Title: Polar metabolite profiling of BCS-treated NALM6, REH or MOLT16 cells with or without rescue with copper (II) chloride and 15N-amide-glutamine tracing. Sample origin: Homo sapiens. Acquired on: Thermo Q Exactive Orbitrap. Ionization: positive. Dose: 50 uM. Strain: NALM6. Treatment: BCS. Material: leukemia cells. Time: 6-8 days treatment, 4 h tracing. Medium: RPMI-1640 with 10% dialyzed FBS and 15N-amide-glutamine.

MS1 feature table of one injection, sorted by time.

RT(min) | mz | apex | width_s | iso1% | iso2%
7.82 | 172.116 | 5.9e4 | 15 | - | -
7.84 | 318.078 | 4.5e5 | 19 | - | -
7.84 | 391.136 | 1.3e5 | 15 | - | -
7.84 | 415.154 | 1.0e5 | 15 | - | -
7.84 | 157.033 | 8.8e4 | 16 | - | -
7.84 | 252.009 | 7.1e4 | 34 | - | -
7.84 | 146.118 | 6.6e4 | 12 | - | -
7.87 | 257.026 | 9.2e4 | 15 | - | -
7.87 | 205.191 | 9.0e4 | 75 | - | -
7.87 | 156.077 | 6.3e4 | 6 | - | -
7.87 | 232.031 | 6.1e4 | 9 | - | -
7.89 | 400.097 | 7.1e4 | 10 | - | -
7.89 | 186.040 | 6.7e4 | 15 | - | -
7.92 | 231.061 | 8.4e4 | 27 | - | -
7.97 | 341.144 | 4.5e5 | 13 | - | -
7.97 | 230.113 | 2.4e5 | 21 | - | -
7.97 | 379.085 | 1.3e5 | 19 | - | -
7.97 | 401.068 | 6.0e4 | 10 | - | -
7.99 | 229.081 | 8.0e5 | 18 | 9 | -
7.99 | 362.085 | 7.3e5 | 15 | 14 | -
7.99 | 236.014 | 5.1e5 | 31 | - | -
7.99 | 359.107 | 3.8e5 | 24 | 16 | -
7.99 | 103.087 | 2.0e5 | 7 | - | -
7.99 | 154.990 | 1.5e5 | 37 | - | -
7.99 | 122.072 | 1.4e5 | 34 | - | -
7.99 | 111.092 | 1.3e5 | 18 | - | -
7.99 | 198.089 | 1.1e5 | 13 | - | -
7.99 | 328.021 | 9.9e4 | 18 | - | -
7.99 | 352.086 | 6.7e4 | 15 | - | -
8.02 | 98.071 | 5.3e5 | 7 | - | -
8.02 | 101.071 | 3.1e5 | 44 | - | -
8.02 | 112.087 | 1.8e5 | 9 | - | -
8.02 | 164.067 | 1.7e5 | 58 | - | -
8.02 | 385.127 | 1.6e5 | 15 | - | -
8.02 | 110.071 | 1.5e5 | 12 | - | -
8.02 | 296.071 | 1.4e5 | 28 | - | -
8.02 | 152.082 | 1.1e5 | 28 | - | -
8.02 | 73.076 | 1.0e5 | 42 | - | -
8.02 | 345.091 | 7.2e4 | 21 | - | -
8.04 | 140.082 | 2.4e5 | 18 | - | -
8.04 | 205.082 | 2.1e5 | 48 | - | -
8.04 | 137.082 | 2.0e5 | 9 | - | -
8.04 | 154.098 | 1.4e5 | 10 | - | -
8.04 | 138.066 | 1.4e5 | 56 | - | -
8.04 | 202.181 | 7.4e4 | 25 | - | -
8.04 | 329.096 | 5.9e4 | 10 | - | -
8.07 | 347.107 | 2.1e5 | 37 | - | -
8.12 | 329.060 | 8.3e5 | 10 | - | -
8.12 | 304.112 | 5.7e5 | 35 | - | -
8.12 | 261.107 | 5.3e5 | 13 | - | -
8.12 | 351.042 | 4.4e5 | 9 | - | -
8.12 | 173.092 | 3.5e5 | 24 | - | -
8.12 | 154.044 | 1.8e5 | 10 | - | -
8.12 | 146.081 | 1.4e5 | 21 | - | -
8.12 | 191.038 | 1.3e5 | 31 | - | -
8.12 | 370.073 | 1.3e5 | 19 | - | -
8.12 | 244.128 | 1.1e5 | 10 | - | -
8.12 | 282.057 | 1.1e5 | 22 | - | -
8.12 | 322.112 | 1.0e5 | 21 | - | -
8.12 | 386.048 | 9.5e4 | 10 | - | -
8.12 | 220.101 | 8.6e4 | 10 | - | -
8.12 | 334.075 | 8.6e4 | 13 | - | -
8.12 | 330.080 | 8.4e4 | 25 | - | -
8.12 | 597.971 | 7.3e4 | 7 | - | -
8.12 | 117.018 | 6.7e4 | 15 | - | -
8.12 | 219.057 | 5.9e4 | 39 | - | -
8.14 | 327.102 | 7.7e5 | 27 | - | -
8.14 | 245.076 | 6.9e5 | 41 | - | -
8.14 | 247.128 | 4.2e5 | 12 | - | -
8.14 | 810.129 | 3.9e5 | 13 | 32 | -
8.14 | 144.066 | 3.7e5 | 66 | - | -
8.14 | 348.091 | 3.1e5 | 28 | - | -
8.14 | 384.091 | 2.7e5 | 15 | - | -
8.14 | 286.102 | 1.9e5 | 38 | - | -
8.14 | 403.096 | 1.8e5 | 48 | - | -
8.14 | 346.086 | 1.7e5 | 12 | - | -
8.14 | 278.026 | 1.7e5 | 12 | - | -
8.14 | 402.093 | 1.5e5 | 9 | - | -
8.14 | 422.031 | 1.4e5 | 12 | - | -
8.14 | 245.126 | 1.4e5 | 15 | - | -
8.14 | 74.024 | 1.3e5 | 10 | - | -
8.14 | 417.112 | 1.1e5 | 25 | - | -
8.14 | 426.986 | 1.1e5 | 9 | - | -
8.14 | 292.082 | 9.0e4 | 6 | - | -
8.14 | 346.123 | 8.4e4 | 9 | - | -
8.14 | 477.080 | 8.3e4 | 22 | - | -
8.14 | 364.134 | 8.0e4 | 15 | - | -
8.14 | 120.070 | 7.3e4 | 9 | - | -
8.17 | 123.041 | 1.9e5 | 59 | - | -
8.17 | 354.139 | 1.4e5 | 10 | - | -
8.17 | 288.083 | 1.2e5 | 9 | - | -
8.17 | 167.053 | 1.1e5 | 9 | - | -
8.19 | 734.565 | 9.2e4 | 16 | - | -
8.22 | 307.039 | 2.7e5 | 13 | - | -
8.22 | 288.118 | 1.3e5 | 28 | - | -
8.22 | 245.193 | 1.2e5 | 40 | - | -
8.22 | 214.180 | 1.1e5 | 15 | - | -
8.22 | 229.062 | 1.1e5 | 9 | - | -
8.22 | 224.113 | 9.1e4 | 12 | - | -
8.24 | 230.065 | 6.0e5 | 18 | - | -
8.24 | 149.035 | 6.0e5 | 12 | - | -
8.24 | 204.064 | 5.6e5 | 13 | - | -
8.24 | 216.050 | 4.2e5 | 16 | - | -
8.24 | 252.107 | 3.3e5 | 49 | - | -
8.24 | 375.082 | 2.8e5 | 10 | - | -
8.24 | 295.112 | 2.5e5 | 26 | - | -
8.24 | 280.114 | 2.2e5 | 25 | - | -
8.24 | 181.060 | 2.2e5 | 25 | - | -
8.24 | 328.113 | 1.9e5 | 12 | - | -
8.24 | 271.091 | 1.8e5 | 31 | - | -
8.24 | 212.165 | 1.7e5 | 43 | - | -
8.24 | 413.109 | 1.7e5 | 6 | - | -
8.24 | 397.064 | 1.4e5 | 6 | - | -
8.24 | 241.022 | 1.4e5 | 7 | - | -
8.24 | 221.065 | 1.3e5 | 15 | - | -
8.24 | 130.159 | 1.3e5 | 58 | - | -
8.24 | 309.226 | 1.2e5 | 162 | - | -
8.24 | 168.042 | 1.2e5 | 7 | - | -
8.24 | 251.184 | 1.1e5 | 31 | - | -
8.24 | 128.107 | 1.0e5 | 16 | - | -
8.24 | 349.122 | 8.9e4 | 13 | - | -
8.26 | 243.047 | 4.0e5 | 16 | - | -
8.26 | 109.040 | 3.2e5 | 12 | - | -
8.26 | 186.053 | 3.0e5 | 10 | - | -
8.26 | 344.089 | 2.5e5 | 9 | - | -
8.26 | 243.097 | 1.4e5 | 41 | - | -
8.26 | 138.032 | 1.4e5 | 6 | - | -
8.26 | 279.117 | 1.3e5 | 18 | - | -
8.26 | 140.071 | 1.2e5 | 13 | - | -
8.26 | 95.024 | 1.2e5 | 9 | - | -
8.26 | 178.159 | 8.3e4 | 56 | - | -
8.26 | 352.319 | 8.1e4 | 20 | - | -
8.29 | 192.041 | 5.9e5 | 10 | - | -
8.29 | 347.087 | 4.5e5 | 10 | - | -
8.29 | 262.102 | 3.1e5 | 20 | - | -
8.29 | 186.076 | 3.0e5 | 22 | - | -
8.29 | 213.016 | 2.8e5 | 13 | - | -
8.29 | 192.037 | 1.9e5 | 19 | - | -
8.29 | 185.045 | 1.6e5 | 18 | - | -
8.29 | 234.997 | 1.4e5 | 9 | - | -
8.29 | 151.050 | 1.4e5 | 16 | - | -
8.29 | 786.595 | 1.1e5 | 16 | - | -
8.31 | 172.061 | 3.4e5 | 44 | - | -
8.31 | 236.149 | 2.9e5 | 12 | - | -
8.31 | 169.061 | 2.6e5 | 18 | - | -
8.31 | 287.086 | 2.5e5 | 41 | - | -
8.31 | 98.984 | 2.3e5 | 13 | - | -
8.31 | 306.013 | 2.2e5 | 7 | - | -
8.31 | 366.114 | 2.1e5 | 10 | - | -
8.31 | 290.098 | 1.8e5 | 19 | - | -
8.31 | 147.092 | 1.7e5 | 71 | - | -
8.31 | 88.039 | 1.6e5 | 13 | - | -
8.31 | 264.107 | 1.6e5 | 26 | - | -
8.31 | 177.088 | 1.5e5 | 15 | - | -
8.31 | 138.091 | 1.1e5 | 75 | - | -
8.31 | 285.012 | 1.1e5 | 6 | - | -
8.31 | 307.112 | 9.0e4 | 19 | - | -
8.34 | 160.061 | 7.5e5 | 19 | - | -
8.34 | 214.071 | 6.2e5 | 23 | - | -
8.34 | 192.058 | 5.0e5 | 22 | - | -
8.34 | 331.043 | 5.0e5 | 13 | - | -
8.34 | 244.081 | 4.2e5 | 32 | - | -
8.34 | 305.000 | 4.1e5 | 12 | - | -
8.34 | 168.077 | 4.0e5 | 16 | - | -
8.34 | 760.578 | 3.2e5 | 40 | 53 | -
8.34 | 430.089 | 3.1e5 | 44 | - | -
8.34 | 173.021 | 2.6e5 | 13 | - | -
8.34 | 227.102 | 2.3e5 | 34 | - | -
8.34 | 136.112 | 2.2e5 | 180 | - | -
8.34 | 330.047 | 1.6e5 | 9 | - | -
8.34 | 245.112 | 1.5e5 | 32 | - | -
8.34 | 680.474 | 1.3e5 | 26 | - | -
8.34 | 129.066 | 1.2e5 | 32 | - | -
8.34 | 174.059 | 9.9e4 | 10 | - | -
8.34 | 375.101 | 9.8e4 | 16 | - | -
8.34 | 209.003 | 9.5e4 | 18 | - | -
8.34 | 313.142 | 9.3e4 | 13 | - | -
8.36 | 84.044 | 7.6e5 | 29 | - | -
8.36 | 303.048 | 7.0e5 | 10 | - | -
8.36 | 326.087 | 3.3e5 | 15 | - | -
8.36 | 333.059 | 2.0e5 | 13 | - | -
8.36 | 300.993 | 2.0e5 | 12 | - | -
8.36 | 269.076 | 1.4e5 | 20 | - | -
8.36 | 361.086 | 1.3e5 | 7 | - | -
8.36 | 514.055 | 1.2e5 | 7 | - | -
8.36 | 373.122 | 1.2e5 | 16 | - | -
8.36 | 405.112 | 1.2e5 | 9 | - | -
8.39 | 143.045 | 6.0e5 | 15 | - | -
8.39 | 472.109 | 6.0e5 | 10 | - | -
8.39 | 298.092 | 5.9e5 | 10 | - | -
8.39 | 500.105 | 3.5e5 | 10 | - | -
8.39 | 199.072 | 2.9e5 | 16 | - | -
8.39 | 174.076 | 2.6e5 | 90 | - | -
8.39 | 259.091 | 2.5e5 | 23 | - | -
8.39 | 280.101 | 2.3e5 | 37 | - | -
8.39 | 177.051 | 2.1e5 | 12 | - | -
8.39 | 344.993 | 1.9e5 | 13 | - | -
8.39 | 196.061 | 1.6e5 | 51 | - | -
8.39 | 241.081 | 1.6e5 | 22 | - | -
8.39 | 302.051 | 1.6e5 | 10 | - | -
